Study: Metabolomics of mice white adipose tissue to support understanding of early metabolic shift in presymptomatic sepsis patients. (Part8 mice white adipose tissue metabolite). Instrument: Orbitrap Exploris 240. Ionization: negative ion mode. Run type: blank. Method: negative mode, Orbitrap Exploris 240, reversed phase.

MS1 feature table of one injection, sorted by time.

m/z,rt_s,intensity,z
297.925,864,4.0e4,-
442.152,864,3.5e4,-
550.799,864,3.5e4,-
261.881,864,3.0e4,-
588.103,864,2.8e4,-
235.827,864,2.8e4,-
152.978,864,2.7e4,-
475.196,865,7.4e4,-
444.106,865,5.6e4,-
575.125,865,5.4e4,-
464.803,865,4.0e4,-
414.851,865,3.8e4,-
507.876,865,3.8e4,-
505.157,865,3.7e4,-
147.942,865,3.7e4,-
248.922,865,3.3e4,-
319.890,865,3.1e4,-
133.904,865,3.0e4,-
450.843,865,2.9e4,-
100.936,865,2.5e4,-
383.190,865,1.0e5,-
402.164,865,1.0e5,-
473.191,865,6.6e4,-
500.156,865,6.4e4,-
565.097,865,3.3e4,-
404.161,865,2.8e4,-
488.808,865,2.8e4,-
503.156,866,9.1e4,-
712.459,866,7.4e4,-
357.922,866,5.2e4,-
175.942,866,4.8e4,-
502.156,866,4.6e4,-
519.778,866,3.9e4,-
223.951,866,3.8e4,-
305.870,866,3.7e4,-
582.881,866,3.6e4,-
214.880,866,3.4e4,-
146.898,866,3.2e4,-
186.114,866,2.7e4,-
487.170,867,7.8e4,-
466.161,867,7.4e4,-
175.962,867,6.4e4,-
472.197,867,4.1e4,-
262.858,867,3.2e4,-
224.909,867,3.2e4,-
538.186,867,2.9e4,-
679.705,867,2.8e4,-
419.239,867,3.9e4,-
344.864,867,3.5e4,-
461.216,867,3.3e4,-
355.849,867,3.1e4,-
318.891,867,2.6e4,-
633.167,868,6.8e4,-
465.166,868,5.2e4,-
172.830,868,3.8e4,-
468.817,868,3.6e4,-
340.203,868,3.4e4,-
542.179,868,3.3e4,-
541.823,868,3.2e4,-
162.934,868,3.1e4,-
186.934,868,3.0e4,-
256.921,868,2.8e4,-
501.155,869,7.2e4,-
455.138,869,2.9e4,-
100.905,869,2.8e4,-
182.902,869,3.5e4,-
324.908,869,3.5e4,-
394.818,869,3.3e4,-
407.879,869,3.1e4,-
499.156,869,2.7e4,-
669.749,870,4.3e4,-
176.949,870,4.2e4,-
403.850,870,3.3e4,-
171.947,871,5.4e4,-
124.891,871,5.4e4,-
216.870,871,3.5e4,-
244.884,871,3.0e4,-
236.920,871,2.8e4,-
538.801,871,3.0e4,-
231.871,871,2.8e4,-
159.878,871,2.8e4,-
722.791,871,2.6e4,-
101.981,872,3.5e4,-
641.777,872,2.9e4,-
444.880,872,2.5e4,-
348.839,872,2.9e4,-
178.904,873,3.8e4,-
276.896,874,3.1e4,-
344.864,874,2.9e4,-
218.952,874,2.7e4,-
187.098,874,2.6e4,-
261.889,875,4.3e4,-
266.897,875,3.8e4,-
292.883,875,3.4e4,-
588.819,875,3.2e4,-
550.799,875,2.7e4,-
159.893,875,2.4e4,-
402.867,876,4.5e4,-
248.922,876,4.1e4,-
744.784,876,3.5e4,-
